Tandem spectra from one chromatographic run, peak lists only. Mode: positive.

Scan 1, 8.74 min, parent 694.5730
268.276; 100.0
226.254; 93.9
694.576; 32.9
227.257; 30.7
277.219; 13.7
233.191; 12.0
269.279; 9.6
184.889; 6.7
165.091; 4.7
321.239; 4.1

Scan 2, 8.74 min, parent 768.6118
254.261; 100.0
212.238; 63.7
768.606; 58.1
255.263; 22.1
133.088; 15.8
213.241; 15.7
733.445; 15.6
733.937; 12.9
177.115; 10.0
233.190; 9.8
149.099; 5.6
215.151; 5.4
277.216; 5.4
175.134; 5.3
188.099; 5.0

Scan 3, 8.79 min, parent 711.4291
711.427; 100.0
709.462; 3.9
708.962; 3.7
305.115; 3.2
121.067; 3.2
89.058; 2.3
333.198; 2.1
203.118; 2.1
681.424; 1.9
708.470; 1.8
449.297; 1.8
356.220; 1.8

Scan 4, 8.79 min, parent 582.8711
581.366; 100.0
582.872; 79.1
580.365; 5.9
580.864; 4.5

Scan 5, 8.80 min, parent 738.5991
268.276; 100.0
226.254; 72.0
738.603; 51.2
269.281; 15.4
277.214; 11.7
227.257; 11.0
233.195; 11.0
133.088; 5.9
89.060; 4.7

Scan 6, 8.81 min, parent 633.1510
633.150; 100.0
357.069; 5.7
355.072; 4.7
356.070; 4.0
223.064; 3.0
285.010; 2.7
358.071; 2.5
299.069; 2.3
225.061; 2.2
73.048; 2.2
224.067; 2.1
266.998; 1.6
329.240; 1.6
283.053; 1.5
341.018; 1.5
287.007; 1.4
301.055; 1.4
300.064; 1.4

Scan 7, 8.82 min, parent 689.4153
689.415; 100.0
226.255; 6.4
268.276; 5.2
184.889; 3.1
633.153; 3.0
669.572; 2.8
277.220; 2.4
550.548; 2.4
635.153; 2.2
659.904; 2.2
686.949; 2.2
686.445; 2.1
644.473; 2.0

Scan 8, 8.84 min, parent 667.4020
667.403; 100.0
524.505; 12.1
525.504; 2.6
277.217; 1.8
240.275; 1.7
73.031; 1.6
637.888; 1.4
312.288; 1.3
89.059; 1.1
82.945; 1.1
289.178; 1.0

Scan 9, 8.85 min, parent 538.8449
537.341; 100.0
538.844; 30.2
282.279; 8.0
142.028; 7.4
184.889; 6.2
121.103; 4.7
397.379; 4.3

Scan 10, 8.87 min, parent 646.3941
646.395; 100.0
184.895; 7.9
616.381; 6.8
165.091; 6.4
446.711; 6.2

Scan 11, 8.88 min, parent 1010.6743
1010.675; 100.0
254.216; 1.7
255.217; 1.5
990.694; 0.8
989.704; 0.7
1007.663; 0.7
298.240; 0.7
506.504; 0.7
467.136; 0.6
544.606; 0.6

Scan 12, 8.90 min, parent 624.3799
622.029; 100.0
540.007; 12.0
477.991; 4.4
558.017; 4.4

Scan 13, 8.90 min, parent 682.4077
682.406; 100.0
668.562; 9.1
601.872; 7.0
680.550; 5.6
140.070; 4.6

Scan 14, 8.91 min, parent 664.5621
240.270; 100.0
282.291; 76.9
661.397; 28.8
524.506; 27.5
241.273; 24.6
283.295; 23.5
277.218; 18.3
664.564; 17.1
525.509; 13.3
660.902; 12.2
522.484; 9.8
661.897; 8.4
233.189; 8.2
662.395; 4.9
278.221; 4.1

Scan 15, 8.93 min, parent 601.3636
601.364; 100.0
266.286; 6.1
308.307; 2.5
277.217; 2.4
233.190; 2.0
165.093; 1.4
267.288; 1.3
214.179; 1.2
311.181; 1.1
309.308; 1.1
598.446; 1.0
135.080; 1.0
545.300; 1.0

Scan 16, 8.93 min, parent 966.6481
966.649; 100.0
280.277; 2.6
254.219; 1.7
963.627; 1.1
255.215; 0.9

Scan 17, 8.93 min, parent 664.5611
240.270; 100.0
282.291; 97.0
524.505; 31.2
241.273; 25.8
664.559; 23.1
283.295; 22.2
277.219; 18.1
522.488; 12.8
661.398; 9.2
525.507; 8.1
233.193; 7.2
523.485; 5.2
278.219; 4.9
147.082; 4.8
661.890; 4.2
660.898; 4.0

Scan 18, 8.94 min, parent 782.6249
268.276; 100.0
226.255; 65.4
782.626; 61.5
269.278; 15.3
277.217; 8.4
233.193; 8.3
227.258; 7.0
133.088; 4.2

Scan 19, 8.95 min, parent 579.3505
579.351; 100.0
233.192; 1.6
147.083; 1.5
277.217; 1.2
463.267; 1.2
240.266; 0.8
216.920; 0.7

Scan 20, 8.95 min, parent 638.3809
638.383; 100.0
184.891; 3.6
165.094; 3.2
144.080; 2.9
599.431; 2.8
519.253; 2.7
160.915; 2.3

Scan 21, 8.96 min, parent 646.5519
266.285; 100.0
308.308; 68.2
267.287; 26.5
646.551; 19.2
233.192; 18.5
309.310; 11.6
277.219; 9.7
234.194; 8.1
184.888; 4.1

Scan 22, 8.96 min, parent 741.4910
741.494; 100.0
599.425; 9.8
177.111; 6.4
226.252; 6.4
600.438; 6.0
133.085; 4.4
268.277; 3.5
738.598; 3.5
89.059; 3.0
739.583; 3.0
227.254; 2.4

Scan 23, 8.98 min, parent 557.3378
557.338; 100.0
184.891; 1.5
501.791; 0.9
501.268; 0.9

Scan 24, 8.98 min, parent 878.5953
878.595; 100.0
280.277; 1.1
254.212; 0.9

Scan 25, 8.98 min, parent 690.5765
266.286; 100.0
308.308; 67.8
309.310; 24.0
690.576; 22.2
267.290; 13.6
277.219; 13.1
233.193; 9.0
258.011; 4.1
147.083; 4.0

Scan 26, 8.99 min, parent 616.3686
540.006; 100.0
616.369; 82.7
558.013; 37.7
475.993; 34.9
477.992; 34.9
393.977; 33.9
455.991; 25.1
240.269; 24.7
184.891; 20.9
282.289; 20.8
269.936; 18.2
381.334; 17.1
413.972; 15.9
289.944; 14.9
331.953; 12.8
395.966; 12.3
415.963; 12.0
337.248; 10.8

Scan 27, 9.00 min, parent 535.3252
535.324; 100.0
495.300; 7.5
282.278; 6.7
463.273; 2.6
496.302; 2.6
142.027; 2.6
299.310; 2.2
184.889; 2.0
177.053; 2.0
223.063; 1.8
267.004; 1.8
281.288; 1.8

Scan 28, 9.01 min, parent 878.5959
878.597; 100.0
280.277; 5.5
254.213; 1.1
556.531; 1.1
875.591; 1.0
87.046; 0.9
238.252; 0.8

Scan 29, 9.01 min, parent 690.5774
266.285; 100.0
308.308; 76.1
690.576; 24.6
267.289; 21.9
309.311; 19.9
277.217; 14.8
233.192; 10.5

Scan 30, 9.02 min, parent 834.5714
834.570; 100.0
254.212; 0.6

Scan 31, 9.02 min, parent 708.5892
282.292; 100.0
240.270; 89.8
708.586; 31.6
283.294; 19.6
233.194; 13.9
241.273; 13.9
277.217; 8.5
133.086; 4.1

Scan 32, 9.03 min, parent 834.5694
834.569; 100.0
254.212; 0.8

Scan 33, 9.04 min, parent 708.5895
282.291; 100.0
240.269; 86.0
708.588; 25.4
283.296; 17.9
233.191; 13.3
241.274; 12.0
277.219; 8.2
147.082; 4.0

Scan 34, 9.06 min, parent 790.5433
790.544; 100.0

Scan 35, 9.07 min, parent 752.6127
282.292; 100.0
240.270; 63.7
752.614; 40.1
283.295; 19.0
277.216; 12.6
241.273; 12.0
233.190; 7.4
278.222; 4.3

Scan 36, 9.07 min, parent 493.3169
493.312; 100.0
491.298; 7.6
491.803; 4.5

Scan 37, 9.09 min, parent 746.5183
746.518; 100.0
240.270; 0.6

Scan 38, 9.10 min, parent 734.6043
308.308; 100.0
266.286; 93.9
734.604; 37.5
309.311; 19.2
267.289; 16.5
233.193; 11.7
277.217; 9.9

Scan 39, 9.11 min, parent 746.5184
746.518; 100.0
282.294; 1.4
240.270; 0.9
493.318; 0.5

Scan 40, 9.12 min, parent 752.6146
282.293; 100.0
240.270; 87.3
752.612; 55.7
283.294; 19.9
241.272; 17.4
277.217; 12.2
749.524; 11.7
233.191; 9.5
165.093; 4.7

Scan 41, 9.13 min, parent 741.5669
739.475; 100.0
164.923; 12.2
254.209; 10.7
277.184; 6.6
724.547; 5.7
542.368; 4.9
493.317; 4.8
268.277; 4.6

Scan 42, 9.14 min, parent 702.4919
702.492; 100.0
449.288; 0.8

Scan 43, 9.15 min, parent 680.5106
254.213; 100.0
538.521; 38.9
498.344; 38.1
142.939; 30.5
298.238; 23.0
255.216; 20.5
499.340; 15.3
539.522; 14.3
680.507; 9.6
386.221; 8.0
264.847; 7.4
254.290; 7.4
277.220; 5.9
233.188; 5.3
568.388; 5.2
299.245; 4.9
296.305; 4.6
500.350; 4.2

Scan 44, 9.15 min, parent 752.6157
282.292; 100.0
240.270; 58.6
752.616; 37.4
283.295; 20.5
241.275; 17.4
233.191; 11.6
277.216; 11.3

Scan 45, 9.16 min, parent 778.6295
308.308; 100.0
266.286; 70.6
778.630; 46.6
309.311; 17.5
267.289; 14.9
277.219; 10.4
233.193; 10.2

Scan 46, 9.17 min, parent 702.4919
702.492; 100.0
449.286; 0.8
431.283; 0.8
164.924; 0.6

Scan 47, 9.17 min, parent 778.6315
308.308; 100.0
266.286; 64.6
778.630; 50.0
309.309; 24.2
267.289; 13.9
277.218; 11.1
233.192; 6.8

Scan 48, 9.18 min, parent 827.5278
827.527; 100.0
268.275; 23.3
226.254; 10.3
164.922; 5.0
277.217; 3.7
269.278; 3.4
227.255; 2.8
233.192; 2.0
222.880; 1.8
559.391; 1.1

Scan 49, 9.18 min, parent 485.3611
485.361; 100.0
224.038; 20.3
184.890; 8.9
151.075; 7.8
256.260; 4.3
483.351; 4.2

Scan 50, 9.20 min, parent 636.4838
254.213; 100.0
454.320; 42.9
494.494; 22.9
298.241; 22.4
164.922; 17.1
495.485; 12.8
455.321; 12.6
342.192; 12.4
633.465; 11.7
255.218; 11.3
524.353; 9.8
633.148; 7.3
634.172; 6.9
634.280; 6.9
299.243; 6.5
142.939; 5.6
284.818; 5.4
178.110; 5.3

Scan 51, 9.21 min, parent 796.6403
282.292; 100.0
796.638; 54.2
240.270; 52.3
283.296; 24.8
241.274; 12.7
233.192; 8.0
277.218; 7.1

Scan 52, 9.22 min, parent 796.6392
282.292; 100.0
796.641; 55.3
240.270; 50.5
283.294; 21.3
241.273; 9.7
233.192; 8.3
277.218; 5.8

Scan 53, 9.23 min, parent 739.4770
739.474; 100.0
164.922; 5.4
736.530; 5.1
308.308; 1.6
266.288; 1.6
309.310; 1.6
737.543; 1.4
277.182; 1.2
121.067; 0.7
736.627; 0.7
267.284; 0.7
277.223; 0.7
292.794; 0.7
254.204; 0.6
310.318; 0.6
332.831; 0.6

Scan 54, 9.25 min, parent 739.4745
739.474; 100.0
164.922; 10.4
736.532; 5.6
267.294; 5.3
308.313; 3.1
737.554; 2.8
736.616; 2.6
401.307; 2.3
142.943; 2.2
737.472; 1.7

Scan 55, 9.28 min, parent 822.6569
308.307; 100.0
822.658; 54.9
266.286; 48.4
309.310; 19.5
267.289; 14.0
233.192; 8.8
277.218; 6.1

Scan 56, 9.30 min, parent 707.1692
707.170; 100.0
357.070; 8.5
356.068; 7.4
705.509; 6.3
223.066; 6.2
355.069; 5.6
280.298; 5.5
282.287; 4.3
283.048; 3.7
322.322; 3.7
299.062; 3.5
301.057; 3.5
359.071; 3.3
165.093; 2.6
359.032; 2.5
281.305; 2.5
427.316; 2.5
282.048; 2.4

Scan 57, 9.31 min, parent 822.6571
308.308; 100.0
266.286; 60.1
822.656; 59.1
309.310; 21.3
267.291; 11.6
277.218; 9.8
233.190; 8.7

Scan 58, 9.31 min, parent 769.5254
254.284; 100.0
766.638; 59.6
296.303; 50.6
297.312; 34.8
164.923; 25.3
767.627; 22.2
264.850; 21.3

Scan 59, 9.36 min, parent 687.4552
258.111; 100.0
687.455; 76.7
71.050; 43.7
200.070; 37.0
260.125; 21.6
228.101; 19.6
412.344; 17.0
259.115; 16.5
430.352; 15.2
100.039; 10.0
160.062; 9.6
226.086; 8.9
428.334; 8.8
355.070; 7.2
359.028; 6.9
413.348; 6.5
431.358; 6.1
80.948; 5.9

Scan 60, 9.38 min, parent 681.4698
681.470; 100.0
538.521; 19.3
539.525; 7.8
537.510; 4.3
142.940; 1.7
326.309; 1.5
520.511; 1.5
540.530; 1.4
284.818; 1.0
327.311; 0.8

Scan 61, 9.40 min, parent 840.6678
282.291; 100.0
840.665; 61.9
240.269; 42.8
283.295; 26.3
241.273; 10.9
277.218; 8.6
233.193; 6.5

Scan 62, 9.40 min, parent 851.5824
851.584; 100.0
227.203; 1.9
678.476; 1.1
158.963; 1.1
228.209; 1.0

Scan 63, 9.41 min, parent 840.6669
282.292; 100.0
840.667; 60.5
240.270; 51.5
283.295; 23.1
233.193; 8.5
277.216; 7.6
241.273; 7.4

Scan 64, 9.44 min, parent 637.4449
637.444; 100.0
494.495; 2.5
635.465; 1.6
635.142; 1.6
495.481; 1.0
355.265; 0.9
634.514; 0.8
80.950; 0.8
284.812; 0.7
525.318; 0.6
318.183; 0.6
162.905; 0.6
603.432; 0.6

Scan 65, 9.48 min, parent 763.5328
763.533; 100.0
228.204; 0.7

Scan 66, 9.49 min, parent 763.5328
763.534; 100.0
296.314; 0.8
228.198; 0.7
761.510; 0.7
254.289; 0.6
592.482; 0.6
184.072; 0.6

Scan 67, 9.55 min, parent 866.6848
308.308; 100.0
866.683; 62.7
266.285; 45.6
309.311; 28.5
277.218; 10.6
697.535; 9.1
233.192; 8.2
267.288; 7.6
698.538; 4.7

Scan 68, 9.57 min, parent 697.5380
697.537; 100.0
323.256; 8.2
324.260; 2.4
397.262; 1.7
558.490; 1.4
678.584; 1.3
269.305; 1.1
679.606; 1.0
173.132; 0.9
695.430; 0.8
164.009; 0.8

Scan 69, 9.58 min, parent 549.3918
549.390; 100.0
478.500; 41.3
520.517; 15.5
479.506; 10.5
269.224; 7.5
521.529; 6.4
352.816; 5.7
97.103; 5.5
355.071; 5.5

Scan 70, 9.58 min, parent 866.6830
308.308; 100.0
866.682; 67.8
266.287; 46.7
697.536; 26.0
309.311; 17.6
698.542; 9.5
267.290; 9.2
277.219; 8.5
233.193; 7.8
310.315; 4.6

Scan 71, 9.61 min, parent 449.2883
449.290; 100.0
184.890; 11.8
242.851; 4.3
185.890; 3.6
187.038; 3.2

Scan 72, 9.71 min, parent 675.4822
675.481; 100.0
538.516; 12.0
536.506; 3.3
539.522; 2.4
507.294; 2.3
361.146; 2.2
673.511; 2.1
537.508; 1.8
673.440; 1.8
672.427; 1.6
508.294; 1.5
284.812; 1.5
359.155; 1.5

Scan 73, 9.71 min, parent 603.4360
324.205; 100.0
603.437; 89.7
267.137; 36.7
325.208; 33.5
268.137; 9.2
558.509; 7.0
116.993; 6.5
174.063; 6.1
600.392; 5.9
131.008; 5.0
356.199; 5.0

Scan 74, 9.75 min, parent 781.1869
781.188; 100.0
310.324; 23.5
268.301; 13.8
355.073; 10.0
357.069; 9.6
356.070; 6.4
341.021; 4.8
311.325; 4.8
223.065; 4.2
277.217; 3.3
285.014; 3.1
281.050; 3.1
625.422; 3.1
299.061; 3.0
373.099; 2.9
358.073; 2.7
282.055; 2.2
359.032; 2.2

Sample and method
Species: Homo sapiens
MS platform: maXis
Preparation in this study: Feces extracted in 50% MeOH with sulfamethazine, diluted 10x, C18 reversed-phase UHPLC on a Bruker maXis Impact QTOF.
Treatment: no buffer
Method: C18 RP-UHPLC, Bruker maXis Impact
Extract: 50% methanol
Clinical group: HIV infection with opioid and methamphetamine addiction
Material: feces
Data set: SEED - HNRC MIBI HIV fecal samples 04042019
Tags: CMI, SEED, HIV, fecal, Human
MassIVE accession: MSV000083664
